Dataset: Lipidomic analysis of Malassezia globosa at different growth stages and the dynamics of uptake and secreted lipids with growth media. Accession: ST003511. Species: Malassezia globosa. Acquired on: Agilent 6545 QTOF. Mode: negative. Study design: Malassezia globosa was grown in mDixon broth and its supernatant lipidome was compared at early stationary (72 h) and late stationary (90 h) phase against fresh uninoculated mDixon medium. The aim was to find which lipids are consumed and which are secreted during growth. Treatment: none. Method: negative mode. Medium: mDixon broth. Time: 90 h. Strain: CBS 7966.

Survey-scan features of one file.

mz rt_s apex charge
128.001 1600 1.3e3 -
170.833 1601 1.1e3 -
510.320 1603 1.1e3 -
114.005 1603 1.1e3 -
489.320 1603 1.0e3 -
143.902 1604 1.3e3 -
452.923 1605 1.4e3 -
747.616 1605 1.3e3 -
170.833 1605 1.0e3 -
567.380 1605 1.0e3 -
429.268 1606 1.5e3 -
176.005 1606 1.1e3 -
272.984 1606 1.4e3 -
232.013 1606 9.9e2 -
165.002 1606 9.6e2 -
128.001 1607 1.1e3 -
102.957 1607 1.3e3 -
460.333 1607 9.8e2 -
730.621 1608 1.7e3 -
128.999 1608 1.4e3 -
461.330 1609 1.9e3 1
414.329 1609 1.0e3 -
1027.868 1609 8.9e2 -
419.319 1609 9.3e2 -
500.366 1609 9.3e2 -
471.334 1610 1.1e3 -
413.309 1610 1.5e3 -
412.314 1610 9.0e2 -
1176.782 1610 8.7e2 -
657.395 1610 1.1e3 1
444.321 1611 1.2e3 -
381.233 1611 1.0e3 -
255.234 1611 9.7e2 -
446.320 1612 1.5e3 -
113.002 1613 1.4e3 -
172.830 1613 8.9e2 -
129.002 1613 9.3e2 -
118.000 1613 8.9e2 -
316.948 1614 1.9e3 -
474.314 1614 1.9e3 -
112.007 1614 1.0e3 -
399.312 1614 1.2e3 -
490.314 1615 1.2e3 -
337.206 1615 1.8e3 -
415.320 1615 1.6e3 -
754.628 1615 8.8e2 -
593.131 1616 1.1e3 -
428.306 1616 9.9e2 -
558.313 1616 9.1e2 -
139.006 1616 2.0e3 -
500.311 1616 9.8e2 -
573.311 1616 9.4e2 -
757.629 1616 9.4e2 -
543.318 1616 1.0e3 -
218.929 1617 1.8e3 -
129.976 1617 9.1e2 -
403.310 1617 9.1e2 -
501.308 1617 1.4e3 -
478.321 1618 9.2e2 -
827.629 1618 8.8e2 -
428.307 1618 1.6e3 -
203.016 1618 1.1e3 -
118.996 1618 1.2e3 -
340.204 1618 8.6e2 -
154.985 1619 1.0e3 -
104.020 1619 1.0e3 -
756.627 1619 1.8e3 -
768.625 1619 1.1e3 -
116.920 1619 9.7e2 -
769.622 1619 1.6e3 1
265.148 1619 1.5e3 -
158.976 1619 1.4e3 -
826.631 1619 1.4e3 -
418.326 1620 1.2e3 -
558.331 1620 1.3e3 -
488.356 1620 1.1e3 -
824.632 1620 1.1e3 -
309.175 1620 9.9e2 -
186.957 1620 9.1e2 -
416.326 1621 1.6e3 -
557.370 1621 1.5e3 -
430.306 1621 9.6e2 -
297.154 1621 8.8e2 -
415.321 1621 1.9e3 -
162.007 1621 1.3e3 -
326.189 1621 1.1e3 -
825.630 1622 1.8e3 -
491.321 1622 1.1e3 -
102.005 1622 1.1e3 -
517.321 1622 1.9e3 -
162.893 1622 1.0e3 -
533.315 1622 1.2e3 -
335.013 1622 1.1e3 -
191.016 1623 1.4e3 -
430.307 1623 8.7e2 -
163.004 1623 1.2e3 -
136.892 1623 9.1e2 -
133.923 1624 1.1e3 -
558.326 1624 9.8e2 -
559.329 1624 1.4e3 -
147.064 1624 1.0e3 -
532.321 1624 2.0e3 -
179.035 1624 8.7e2 -
556.373 1625 1.2e3 -
501.325 1625 1.1e3 -
255.234 1625 1.1e3 -
502.323 1625 1.0e3 -
477.324 1626 9.0e2 -
443.320 1626 1.3e3 -
558.372 1626 9.6e2 -
513.329 1626 1.8e3 -
503.322 1626 1.4e3 -
561.328 1627 8.6e2 -
104.021 1627 1.0e3 -
175.873 1627 1.2e3 -
529.323 1627 9.8e2 -
146.012 1628 1.5e3 -
142.925 1628 1.7e3 -
504.322 1629 1.6e3 -
533.323 1629 1.1e3 -
463.321 1629 1.6e3 -
129.002 1629 1.0e3 -
186.956 1629 8.9e2 -
435.312 1630 9.3e2 -
247.025 1630 9.1e2 -
246.065 1630 1.3e3 -
506.320 1630 1.1e3 -
533.315 1631 1.6e3 -
190.019 1631 1.2e3 -
182.988 1631 1.1e3 -
505.318 1631 1.7e3 -
475.309 1631 1.3e3 -
147.009 1632 1.8e3 -
247.062 1632 1.5e3 -
154.984 1632 1.0e3 -
955.971 1633 1.5e3 -
223.020 1633 1.3e3 -
107.013 1633 1.1e3 -
194.011 1635 8.8e2 -
128.998 1635 1.5e3 -
118.899 1635 9.9e2 -
1036.992 1635 9.3e2 -
146.012 1636 1.5e3 -
187.004 1637 1.8e3 -
231.013 1637 1.3e3 -
176.004 1637 1.1e3 -
116.920 1637 1.1e3 -
250.021 1637 9.5e2 -
189.022 1637 9.3e2 -
248.024 1637 1.5e3 -
236.022 1637 9.5e2 -
201.023 1638 1.4e3 -
129.021 1638 1.5e3 -
235.024 1638 1.0e3 -
255.234 1639 8.6e2 -
207.010 1639 2.0e3 -
223.022 1639 1.0e3 -
106.017 1639 9.4e2 -
186.007 1640 1.4e3 -
177.001 1640 1.3e3 -
232.013 1640 1.7e3 -
176.004 1641 9.6e2 -
249.021 1641 1.9e3 -
247.025 1642 1.1e3 -
264.034 1642 9.5e2 -
223.025 1642 9.9e2 -
462.316 1642 8.7e2 -
231.013 1642 1.2e3 -
156.013 1643 9.8e2 -
150.004 1643 1.2e3 -
115.021 1643 1.0e3 -
128.998 1643 1.1e3 -
206.014 1644 1.5e3 -
221.008 1644 1.0e3 -
233.009 1644 2.0e3 -
193.012 1645 1.7e3 -
246.026 1645 1.1e3 -
157.015 1645 2.0e3 -
174.024 1646 1.0e3 -
151.000 1647 1.3e3 -
195.007 1648 1.2e3 -
230.014 1649 8.6e2 -
114.936 1649 1.7e3 -
176.003 1650 1.2e3 -
197.022 1650 9.6e2 -
116.934 1650 9.4e2 -
175.022 1652 1.5e3 -
224.019 1652 8.9e2 -
223.023 1652 1.7e3 -
127.897 1652 1.2e3 -
116.930 1653 1.0e3 -
218.033 1653 1.3e3 -
177.000 1654 9.4e2 -
192.015 1656 1.9e3 -
246.026 1656 1.3e3 -
212.834 1656 1.2e3 -
233.010 1657 1.3e3 -
237.019 1657 8.6e2 -
219.030 1659 1.6e3 -
223.020 1659 1.5e3 -
